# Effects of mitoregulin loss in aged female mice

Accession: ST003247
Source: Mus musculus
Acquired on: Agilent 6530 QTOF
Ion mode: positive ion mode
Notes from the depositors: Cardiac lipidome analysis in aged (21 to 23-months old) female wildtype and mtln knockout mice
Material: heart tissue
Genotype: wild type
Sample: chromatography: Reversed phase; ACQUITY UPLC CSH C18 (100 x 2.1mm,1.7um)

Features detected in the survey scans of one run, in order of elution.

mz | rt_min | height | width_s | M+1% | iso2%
613.271 | 0.70 | 2.3e3 | 3 | - | -
521.336 | 0.72 | 2.5e4 | 4 | 31 | 37
345.238 | 0.73 | 4.8e3 | 14 | - | -
804.513 | 0.73 | 4.1e3 | 3 | 44 | -
477.306 | 0.73 | 2.5e3 | 5 | - | -
413.259 | 0.74 | 1.5e4 | 6 | - | -
304.866 | 0.74 | 1.2e4 | 12 | - | -
271.527 | 0.74 | 9.8e3 | 9 | 51 | -
340.747 | 0.74 | 8.8e3 | 9 | 47 | -
249.156 | 0.74 | 7.8e3 | 5 | - | -
207.134 | 0.74 | 6.7e3 | 7 | 25 | -
258.110 | 0.74 | 6.4e3 | 9 | - | -
228.180 | 0.74 | 5.2e3 | 9 | 30 | -
199.157 | 0.74 | 4.9e3 | 6 | 31 | -
150.112 | 0.74 | 4.7e3 | 6 | - | -
455.347 | 0.74 | 4.7e3 | 9 | 32 | -
616.428 | 0.74 | 3.1e3 | 4 | - | -
290.525 | 0.74 | 2.4e3 | 9 | - | -
558.408 | 0.74 | 2.4e3 | 2 | - | -
573.411 | 0.74 | 2.1e3 | 6 | - | -
293.192 | 0.76 | 1.9e4 | 9 | 34 | -
242.176 | 0.76 | 1.7e4 | 9 | 49 | -
114.066 | 0.76 | 1.4e4 | 9 | - | -
337.219 | 0.76 | 1.3e4 | 5 | 37 | -
257.520 | 0.76 | 8.3e3 | 9 | 23 | -
387.228 | 0.76 | 6.7e3 | 13 | 51 | -
428.801 | 0.76 | 5.2e3 | 9 | 53 | -
488.366 | 0.76 | 4.8e3 | 9 | - | -
287.212 | 0.76 | 3.8e3 | 10 | 39 | -
102.092 | 0.76 | 3.4e3 | 12 | - | -
171.126 | 0.76 | 3.4e3 | 11 | - | -
215.150 | 0.76 | 3.4e3 | 9 | - | -
144.102 | 0.76 | 3.3e3 | 7 | - | -
319.541 | 0.76 | 2.9e3 | 10 | - | -
250.693 | 0.76 | 2.6e3 | 6 | - | -
286.719 | 0.76 | 2.3e3 | 8 | - | -
680.483 | 0.76 | 2.0e3 | 9 | - | -
154.058 | 0.77 | 2.7e4 | 6 | 6 | -
126.022 | 0.77 | 2.2e4 | 9 | - | -
206.175 | 0.77 | 1.8e4 | 7 | - | -
